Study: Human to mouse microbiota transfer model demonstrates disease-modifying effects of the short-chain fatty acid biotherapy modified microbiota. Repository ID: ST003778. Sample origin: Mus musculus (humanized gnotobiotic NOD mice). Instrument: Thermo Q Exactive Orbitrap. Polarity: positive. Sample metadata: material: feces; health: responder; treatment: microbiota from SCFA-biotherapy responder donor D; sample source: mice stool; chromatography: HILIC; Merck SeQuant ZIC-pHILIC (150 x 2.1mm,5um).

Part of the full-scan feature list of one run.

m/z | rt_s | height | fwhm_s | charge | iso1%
116.1015 | 764 | 1.9e6 | 5 | - | -
180.0870 | 765 | 4.2e6 | 16 | - | -
214.1191 | 765 | 2.3e6 | 23 | - | -
255.1068 | 765 | 1.5e6 | 21 | - | -
388.8881 | 765 | 9.9e5 | 10 | - | -
257.0857 | 766 | 3.9e6 | 14 | - | -
365.1738 | 766 | 3.5e6 | 15 | - | -
289.1392 | 766 | 3.4e6 | 27 | - | -
299.1361 | 766 | 3.1e6 | 21 | - | -
294.1816 | 766 | 2.8e6 | 17 | - | -
357.1414 | 766 | 2.0e6 | 41 | - | -
273.1188 | 766 | 1.2e6 | 28 | - | -
432.1727 | 766 | 1.1e6 | 15 | - | -
375.1399 | 767 | 3.7e6 | 25 | - | -
289.2070 | 767 | 3.2e6 | 23 | - | -
340.1873 | 767 | 2.4e6 | 14 | - | -
228.0982 | 767 | 1.9e6 | 35 | - | -
223.0817 | 767 | 1.7e6 | 17 | - | -
186.1130 | 767 | 1.3e6 | 17 | - | -
189.0875 | 768 | 3.2e6 | 15 | - | -
411.2240 | 768 | 2.9e6 | 15 | - | -
397.1222 | 768 | 1.8e6 | 20 | - | -
245.0636 | 769 | 4.0e6 | 35 | - | -
240.1076 | 769 | 3.0e6 | 22 | - | -
337.1623 | 769 | 3.0e6 | 17 | - | -
210.1130 | 769 | 2.5e6 | 15 | - | -
233.1500 | 769 | 2.2e6 | 15 | - | -
398.1569 | 769 | 1.4e6 | 17 | - | -
375.1757 | 769 | 1.3e6 | 14 | - | -
286.0903 | 770 | 4.2e6 | 26 | - | -
215.0531 | 770 | 2.3e6 | 20 | - | -
143.0818 | 770 | 2.2e6 | 15 | - | -
425.2401 | 770 | 1.9e6 | 14 | - | -
216.0978 | 770 | 1.2e6 | 15 | - | -
292.1032 | 771 | 4.6e6 | 21 | - | -
242.1139 | 771 | 2.2e6 | 18 | - | -
238.0707 | 771 | 1.9e6 | 24 | - | -
275.0742 | 771 | 1.4e6 | 10 | - | -
347.2291 | 771 | 1.4e6 | 37 | - | -
313.1388 | 771 | 1.3e6 | 8 | - | -
391.1861 | 771 | 2.7e6 | 18 | - | -
269.1125 | 771 | 2.7e6 | 25 | - | -
210.0979 | 771 | 1.4e6 | 20 | - | -
255.1459 | 771 | 1.4e6 | 14 | - | -
267.0976 | 771 | 1.3e6 | 16 | - | -
371.1432 | 771 | 1.1e6 | 6 | - | -
345.2246 | 771 | 1.0e6 | 14 | - | -
281.6350 | 771 | 1.0e6 | 7 | - | -
165.0953 | 772 | 2.4e6 | 14 | - | -
470.1873 | 772 | 2.2e6 | 33 | - | -
201.1238 | 772 | 1.5e6 | 15 | - | -
427.1833 | 772 | 1.4e6 | 15 | - | -
381.1651 | 772 | 1.3e6 | 11 | - | -
304.1872 | 772 | 1.1e6 | 14 | - | -
174.0875 | 773 | 4.6e6 | 12 | - | -
261.1086 | 773 | 3.2e6 | 17 | - | -
473.2848 | 773 | 2.4e6 | 41 | - | -
426.2105 | 773 | 1.9e6 | 19 | - | -
476.2373 | 773 | 1.7e6 | 10 | - | -
238.1918 | 773 | 1.2e6 | 23 | - | -
375.2365 | 773 | 1.0e6 | 15 | - | -
492.1695 | 774 | 2.5e6 | 21 | - | -
188.0922 | 774 | 2.1e6 | 26 | - | -
221.1219 | 774 | 1.8e6 | 32 | - | -
302.1214 | 774 | 1.5e6 | 17 | - | -
130.0502 | 774 | 1.0e6 | 7 | - | -
205.0908 | 774 | 9.9e5 | 42 | - | -
226.0823 | 775 | 2.6e6 | 15 | - | -
224.1136 | 775 | 1.3e6 | 5 | - | -
332.1935 | 776 | 2.9e6 | 10 | - | -
184.0720 | 776 | 2.3e6 | 14 | - | -
101.0597 | 776 | 1.4e6 | 15 | - | -
256.1182 | 776 | 1.4e6 | 22 | - | -
350.0962 | 777 | 3.0e6 | 15 | - | -
176.0846 | 777 | 1.4e6 | 13 | - | -
347.1934 | 777 | 1.3e6 | 12 | - | -
146.1284 | 778 | 2.2e6 | 8 | - | -
227.0643 | 778 | 2.1e6 | 14 | - | -
208.1814 | 778 | 1.9e6 | 67 | - | -
144.0810 | 778 | 1.3e6 | 9 | - | -
387.1766 | 778 | 1.2e6 | 22 | - | -
270.1201 | 778 | 1.2e6 | 35 | - | -
356.1569 | 779 | 3.5e6 | 15 | - | -
163.1160 | 779 | 2.4e6 | 13 | - | -
218.1393 | 779 | 2.3e6 | 18 | - | -
234.1086 | 779 | 1.5e6 | 28 | - | -
178.5820 | 779 | 1.4e6 | 12 | - | -
330.1491 | 779 | 1.4e6 | 14 | - | -
262.0920 | 779 | 1.1e6 | 45 | - | -
129.1024 | 780 | 2.8e6 | 22 | - | -
317.2188 | 780 | 1.9e6 | 31 | - | -
314.1837 | 780 | 1.6e6 | 14 | - | -
297.1186 | 780 | 1.6e6 | 24 | - | -
177.0880 | 780 | 1.3e6 | 13 | - | -
275.1363 | 781 | 4.3e6 | 17 | - | -
161.0921 | 781 | 3.6e6 | 16 | - | -
203.1031 | 781 | 2.8e6 | 17 | - | -
345.0463 | 781 | 2.2e6 | 16 | - | -
319.1620 | 781 | 1.9e6 | 8 | - | -
147.0442 | 781 | 1.9e6 | 19 | - | -
476.2373 | 781 | 1.6e6 | 11 | - | -
248.0275 | 781 | 1.4e6 | 11 | - | -
237.0973 | 781 | 1.3e6 | 15 | - | -
460.2393 | 781 | 1.1e6 | 8 | - | -
341.1340 | 781 | 1.1e6 | 8 | - | -
263.1239 | 781 | 1.0e6 | 5 | - | -
290.1369 | 781 | 4.9e6 | 38 | 1 | 19
160.0768 | 781 | 3.3e6 | 7 | - | -
146.1382 | 781 | 2.5e6 | 5 | - | -
188.1035 | 781 | 2.0e6 | 20 | - | -
160.0849 | 781 | 1.9e6 | 6 | - | -
204.0638 | 781 | 1.8e6 | 14 | - | -
147.1151 | 781 | 1.7e6 | 9 | - | -
146.1019 | 781 | 1.7e6 | 6 | - | -
207.0766 | 781 | 1.5e6 | 7 | - | -
146.1648 | 781 | 1.2e6 | 13 | - | -
123.0443 | 782 | 3.2e6 | 18 | - | -
119.0493 | 782 | 2.8e6 | 9 | - | -
229.1186 | 782 | 2.2e6 | 22 | - | -
226.0454 | 782 | 2.0e6 | 16 | - | -
146.0978 | 782 | 1.8e6 | 14 | - | -
273.1078 | 782 | 1.7e6 | 22 | - | -
385.1722 | 782 | 1.5e6 | 8 | - | -
182.0944 | 782 | 1.4e6 | 10 | - | -
352.1606 | 782 | 1.1e6 | 13 | - | -
386.1789 | 782 | 9.7e5 | 9 | - | -
202.1079 | 783 | 2.5e6 | 35 | - | -
330.1165 | 783 | 2.0e6 | 24 | - | -
88.0757 | 783 | 1.9e6 | 14 | - | -
569.1694 | 783 | 1.7e6 | 17 | - | -
387.1780 | 783 | 1.4e6 | 5 | - | -
215.1031 | 783 | 1.3e6 | 22 | - | -
564.2152 | 783 | 1.1e6 | 10 | - | -
308.1351 | 784 | 4.1e6 | 39 | - | -
192.1089 | 784 | 3.6e6 | 18 | - | -
475.3261 | 784 | 3.2e6 | 166 | - | -
147.0767 | 784 | 2.5e6 | 21 | - | -
298.1019 | 784 | 2.5e6 | 11 | - | -
304.1021 | 784 | 1.9e6 | 31 | - | -
701.4940 | 784 | 1.9e6 | 138 | 1 | 55
417.2463 | 784 | 1.3e6 | 14 | - | -
407.1051 | 784 | 1.2e6 | 5 | - | -
348.1265 | 784 | 1.2e6 | 14 | - | -
316.1512 | 784 | 1.1e6 | 13 | - | -
175.0594 | 785 | 1.1e6 | 40 | - | -
306.1046 | 785 | 9.7e5 | 6 | - | -
216.0873 | 786 | 3.8e6 | 43 | - | -
331.1976 | 786 | 2.0e6 | 20 | - | -
137.0793 | 786 | 1.2e6 | 7 | - | -
126.0552 | 786 | 1.1e6 | 55 | - | -
320.1455 | 787 | 4.6e6 | 44 | - | -
204.0979 | 787 | 2.1e6 | 23 | - | -
347.1245 | 787 | 2.1e6 | 26 | - | -
147.0847 | 787 | 1.3e6 | 20 | - | -
400.1732 | 787 | 1.2e6 | 14 | - | -
220.0822 | 788 | 3.7e6 | 16 | - | -
198.0765 | 788 | 2.6e6 | 26 | - | -
349.1106 | 788 | 1.8e6 | 29 | - | -
202.0958 | 788 | 1.8e6 | 16 | - | -
127.0687 | 788 | 1.5e6 | 17 | - | -
431.1669 | 788 | 1.3e6 | 39 | - | -
260.1491 | 788 | 1.3e6 | 12 | - | -
300.1068 | 788 | 9.7e5 | 37 | - | -
281.1503 | 789 | 4.7e6 | 15 | 1 | 24
188.0358 | 789 | 2.7e6 | 18 | - | -
314.1089 | 789 | 1.7e6 | 19 | - | -
413.0733 | 789 | 1.6e6 | 13 | - | -
144.1022 | 789 | 1.6e6 | 12 | - | -
225.0374 | 789 | 1.5e6 | 12 | - | -
345.1786 | 789 | 1.2e6 | 16 | - | -
302.0870 | 789 | 1.1e6 | 30 | - | -
408.1182 | 790 | 3.1e6 | 18 | 1 | 21
257.1134 | 790 | 1.1e6 | 15 | - | -
263.1505 | 790 | 1.1e6 | 13 | - | -
172.0674 | 791 | 1.5e6 | 16 | - | -
375.1993 | 791 | 1.0e6 | 12 | - | -
283.1656 | 791 | 1.4e6 | 16 | - | -
390.1070 | 792 | 3.5e6 | 20 | - | -
418.1971 | 792 | 1.6e6 | 9 | - | -
180.0777 | 792 | 1.5e6 | 16 | - | -
244.1185 | 792 | 1.4e6 | 16 | - | -
701.2110 | 792 | 1.1e6 | 16 | - | -
274.1883 | 793 | 3.4e6 | 17 | - | -
249.1081 | 793 | 1.1e6 | 16 | - | -
148.0430 | 793 | 1.0e6 | 14 | - | -
357.1790 | 794 | 2.8e6 | 19 | - | -
389.2400 | 794 | 1.4e6 | 17 | - | -
409.1817 | 794 | 1.2e6 | 22 | - | -
636.1219 | 794 | 1.2e6 | 14 | - | -
296.1352 | 795 | 2.6e6 | 49 | - | -
201.0875 | 795 | 2.3e6 | 43 | - | -
239.1508 | 795 | 2.0e6 | 14 | - | -
415.1705 | 795 | 1.7e6 | 23 | - | -
246.0612 | 795 | 1.5e6 | 14 | - | -
259.1406 | 795 | 1.4e6 | 26 | - | -
280.2125 | 795 | 1.3e6 | 26 | - | -
313.1153 | 795 | 1.3e6 | 22 | - | -
696.2555 | 795 | 1.3e6 | 7 | - | -
190.1192 | 796 | 3.9e6 | 15 | - | -
231.0979 | 796 | 1.4e6 | 39 | - | -
329.1476 | 796 | 1.4e6 | 20 | - | -
287.1241 | 797 | 3.7e6 | 27 | - | -
216.0981 | 797 | 1.1e6 | 39 | - | -
256.0933 | 798 | 3.4e6 | 24 | - | -
286.1765 | 798 | 2.4e6 | 14 | - | -
217.1553 | 798 | 2.4e6 | 22 | - | -
319.1004 | 799 | 4.7e6 | 50 | - | -
301.1034 | 800 | 2.6e6 | 27 | - | -
374.2397 | 800 | 2.3e6 | 22 | - | -
362.1433 | 801 | 3.4e6 | 20 | - | -
246.1817 | 801 | 3.1e6 | 17 | - | -
197.0903 | 801 | 2.9e6 | 23 | - | -
275.1607 | 801 | 2.4e6 | 30 | - | -
465.2567 | 801 | 1.7e6 | 33 | - | -
380.1822 | 801 | 1.2e6 | 23 | - | -
248.1134 | 802 | 3.9e6 | 68 | - | -
267.1347 | 802 | 3.5e6 | 19 | - | -
332.0959 | 802 | 1.8e6 | 20 | - | -
368.0612 | 802 | 1.5e6 | 26 | - | -
112.0759 | 802 | 9.9e5 | 16 | - | -
310.1147 | 802 | 4.0e6 | 23 | - | -
194.1030 | 802 | 2.9e6 | 27 | - | -
281.1117 | 802 | 1.5e6 | 32 | - | -
316.1589 | 802 | 1.3e6 | 13 | - | -
355.1866 | 804 | 1.2e6 | 14 | - | -
370.0600 | 804 | 1.1e6 | 21 | - | -
319.1513 | 805 | 4.8e6 | 21 | - | -
250.0928 | 805 | 1.5e6 | 27 | - | -
351.1292 | 805 | 1.4e6 | 21 | - | -
221.6391 | 805 | 1.4e6 | 29 | - | -
347.1571 | 805 | 1.3e6 | 32 | - | -
253.1553 | 805 | 1.1e6 | 24 | - | -
211.6059 | 805 | 9.9e5 | 30 | - | -
255.1458 | 806 | 4.3e6 | 18 | - | -
366.0644 | 806 | 2.8e6 | 23 | - | -
294.1445 | 806 | 1.5e6 | 14 | - | -
312.1558 | 807 | 1.1e6 | 10 | - | -
399.2608 | 808 | 3.1e6 | 15 | - | -
296.0997 | 808 | 2.4e6 | 17 | - | -
314.1459 | 808 | 1.8e6 | 20 | - | -
177.5985 | 808 | 1.4e6 | 16 | - | -
158.0929 | 808 | 1.1e6 | 14 | - | -
351.1580 | 809 | 2.1e6 | 17 | - | -
232.0822 | 809 | 1.9e6 | 77 | - | -
211.0585 | 809 | 1.2e6 | 43 | - | -
263.0735 | 809 | 9.7e5 | 16 | - | -
444.2770 | 810 | 3.8e6 | 44 | - | -
360.1669 | 810 | 1.8e6 | 24 | - | -
386.1661 | 810 | 1.1e6 | 20 | - | -
314.1236 | 810 | 1.0e6 | 18 | - | -
260.1612 | 811 | 1.6e6 | 15 | - | -
358.1612 | 811 | 1.5e6 | 20 | - | -
306.1586 | 811 | 1.3e6 | 17 | - | -
375.1766 | 811 | 1.2e6 | 27 | - | -
278.1428 | 811 | 1.2e6 | 18 | - | -
272.1612 | 811 | 1.2e6 | 15 | - | -
370.1974 | 812 | 4.0e6 | 16 | - | -
288.1216 | 812 | 3.1e6 | 38 | - | -
259.1029 | 812 | 1.8e6 | 18 | - | -
143.0819 | 812 | 1.5e6 | 14 | - | -
407.1666 | 813 | 4.5e6 | 30 | 1 | 17
397.2450 | 813 | 2.5e6 | 23 | - | -
308.1196 | 813 | 2.3e6 | 13 | - | -
436.2409 | 813 | 1.6e6 | 16 | 1 | 32
335.1448 | 813 | 1.1e6 | 20 | - | -
346.1974 | 813 | 1.0e6 | 21 | - | -
296.1608 | 813 | 4.3e6 | 14 | - | -
228.0871 | 813 | 2.5e6 | 43 | - | -
332.1647 | 813 | 1.6e6 | 12 | - | -
299.1222 | 813 | 1.5e6 | 28 | - | -
219.1346 | 813 | 1.1e6 | 14 | - | -
202.1193 | 813 | 1.1e6 | 14 | - | -
408.2345 | 813 | 1.0e6 | 21 | - | -
273.1450 | 814 | 5.2e6 | 21 | - | -
304.1497 | 814 | 5.2e6 | 40 | - | -
325.1756 | 814 | 2.5e6 | 14 | - | -
304.1636 | 815 | 2.2e6 | 14 | - | -
341.1838 | 815 | 2.1e6 | 25 | - | -
239.1396 | 816 | 5.0e6 | 16 | 1 | 17
364.1484 | 816 | 4.4e6 | 18 | - | -
364.1992 | 816 | 3.5e6 | 17 | - | -
95.0602 | 816 | 1.8e6 | 6 | - | -
441.2355 | 816 | 1.2e6 | 22 | - | -
307.0999 | 817 | 1.4e6 | 34 | - | -
399.1377 | 817 | 1.2e6 | 19 | - | -
377.1549 | 818 | 2.5e6 | 16 | - | -
660.2786 | 818 | 1.2e6 | 17 | - | -
118.0865 | 819 | 5.0e6 | 16 | - | -
164.0923 | 819 | 3.4e6 | 22 | - | -
318.1306 | 819 | 2.9e6 | 45 | - | -
244.1297 | 819 | 1.1e6 | 21 | - | -
360.0705 | 820 | 2.9e6 | 23 | - | -
278.1553 | 820 | 1.1e6 | 15 | - | -
499.2252 | 820 | 1.0e6 | 16 | - | -
451.1928 | 820 | 1.0e6 | 17 | - | -
509.2614 | 820 | 1.0e6 | 17 | - | -
213.0992 | 821 | 3.1e6 | 86 | 1 | 15
348.0709 | 821 | 1.7e6 | 14 | - | -
212.0414 | 821 | 1.6e6 | 20 | - | -
145.1088 | 821 | 1.4e6 | 55 | - | -
291.0982 | 821 | 1.1e6 | 22 | - | -
248.1245 | 822 | 5.2e6 | 15 | 1 | 10
168.0922 | 822 | 2.6e6 | 16 | - | -
240.0978 | 822 | 2.1e6 | 35 | - | -
168.1019 | 822 | 1.5e6 | 12 | - | -
326.1712 | 822 | 1.4e6 | 18 | - | -
168.0578 | 822 | 1.4e6 | 5 | - | -
384.2131 | 822 | 1.2e6 | 26 | - | -
252.1446 | 822 | 1.0e6 | 15 | - | -
150.0765 | 823 | 2.2e6 | 20 | - | -
198.0380 | 823 | 2.0e6 | 18 | - | -
335.1618 | 823 | 1.5e6 | 13 | - | -
362.0659 | 823 | 1.1e6 | 17 | - | -
292.1568 | 823 | 9.7e5 | 27 | - | -
176.0559 | 823 | 3.3e6 | 15 | - | -
169.0742 | 823 | 2.7e6 | 17 | - | -
287.0881 | 823 | 1.7e6 | 18 | - | -
560.7122 | 823 | 1.4e6 | 25 | - | -
190.0593 | 823 | 1.2e6 | 15 | - | -
95.0601 | 824 | 2.4e6 | 8 | - | -
294.1817 | 824 | 1.0e6 | 13 | - | -
214.0718 | 825 | 3.1e6 | 39 | - | -
184.0722 | 825 | 2.3e6 | 23 | - | -
245.1249 | 825 | 2.0e6 | 19 | - | -
316.1150 | 825 | 1.3e6 | 17 | - | -
114.0552 | 825 | 1.0e6 | 23 | - | -
122.0239 | 825 | 9.6e5 | 32 | - | -
132.0658 | 826 | 3.5e6 | 17 | - | -
210.0403 | 826 | 2.5e6 | 15 | - | -
376.1721 | 826 | 1.7e6 | 34 | - | -
168.0623 | 826 | 1.6e6 | 18 | - | -
135.0556 | 826 | 1.5e6 | 29 | - | -
375.1515 | 826 | 1.2e6 | 21 | - | -
233.1500 | 826 | 9.8e5 | 21 | - | -
187.1083 | 827 | 2.7e6 | 17 | - | -
138.0552 | 827 | 2.5e6 | 18 | - | -
168.0534 | 827 | 2.0e6 | 5 | - | -
458.1890 | 827 | 1.9e6 | 23 | - | -
332.1324 | 827 | 1.9e6 | 37 | - | -
254.1136 | 827 | 1.5e6 | 22 | - | -
284.1441 | 827 | 1.1e6 | 22 | - | -
188.0673 | 827 | 1.1e6 | 24 | - | -
300.1674 | 828 | 1.9e6 | 17 | 1 | 24
168.1049 | 828 | 1.5e6 | 9 | - | -
398.2030 | 829 | 1.3e6 | 19 | - | -
344.1557 | 829 | 1.2e6 | 24 | - | -
145.0975 | 829 | 1.1e6 | 16 | - | -
314.1356 | 830 | 1.8e6 | 14 | - | -
121.0687 | 831 | 1.5e6 | 13 | - | -
351.2283 | 831 | 1.5e6 | 20 | - | -
417.1989 | 832 | 2.1e6 | 28 | - | -
226.1188 | 833 | 1.1e6 | 16 | - | -
132.1022 | 834 | 5.0e6 | 16 | - | -
312.1558 | 834 | 1.2e6 | 22 | - | -
337.1069 | 834 | 1.1e6 | 35 | - | -
294.1061 | 834 | 3.8e6 | 18 | - | -
173.0926 | 834 | 2.0e6 | 17 | - | -
227.1395 | 834 | 1.1e6 | 22 | - | -
308.1540 | 834 | 9.7e5 | 12 | - | -
178.1078 | 835 | 2.9e6 | 14 | - | -
309.1813 | 835 | 2.4e6 | 17 | - | -
191.1033 | 835 | 2.1e6 | 17 | - | -
283.1650 | 835 | 1.5e6 | 21 | - | -
258.1332 | 835 | 1.4e6 | 21 | - | -
322.1764 | 836 | 3.1e6 | 16 | - | -
230.1138 | 836 | 1.8e6 | 16 | - | -
257.1248 | 836 | 9.8e5 | 15 | - | -
313.1761 | 837 | 2.9e6 | 16 | - | -
247.0927 | 837 | 1.5e6 | 52 | - | -
352.1726 | 837 | 1.0e6 | 16 | - | -
212.1132 | 838 | 2.2e6 | 14 | - | -
226.0826 | 838 | 2.2e6 | 19 | - | -
362.1569 | 838 | 1.8e6 | 50 | - | -
275.1911 | 838 | 1.0e6 | 18 | - | -
90.0551 | 839 | 3.4e6 | 13 | - | -
162.1129 | 839 | 2.6e6 | 14 | - | -
300.1921 | 840 | 3.5e6 | 20 | - | -
373.1730 | 840 | 2.7e6 | 51 | - | -
86.0601 | 840 | 1.4e6 | 16 | - | -
369.1882 | 840 | 1.2e6 | 27 | - | -
399.1762 | 840 | 1.1e6 | 5 | - | -
208.6113 | 841 | 2.1e6 | 25 | - | -
470.1872 | 841 | 1.8e6 | 37 | - | -
285.1445 | 842 | 4.6e6 | 15 | - | -
274.1040 | 843 | 5.1e6 | 47 | - | -
232.1186 | 843 | 1.6e6 | 22 | - | -
217.6166 | 843 | 1.3e6 | 12 | - | -
293.1347 | 843 | 1.2e6 | 11 | - | -
278.0640 | 844 | 2.7e6 | 26 | 1 | 13
393.1506 | 844 | 2.4e6 | 17 | - | -
368.1558 | 844 | 1.2e6 | 29 | - | -
158.0451 | 844 | 1.1e6 | 16 | - | -
319.1624 | 844 | 1.0e6 | 17 | - | -
476.1988 | 844 | 9.8e5 | 41 | - | -
238.0716 | 844 | 5.0e6 | 28 | - | -
434.2256 | 844 | 1.9e6 | 26 | - | -
261.1449 | 844 | 1.7e6 | 25 | - | -
205.0690 | 844 | 1.2e6 | 18 | - | -
202.1081 | 844 | 1.0e6 | 15 | - | -
130.0977 | 845 | 2.9e6 | 78 | - | -
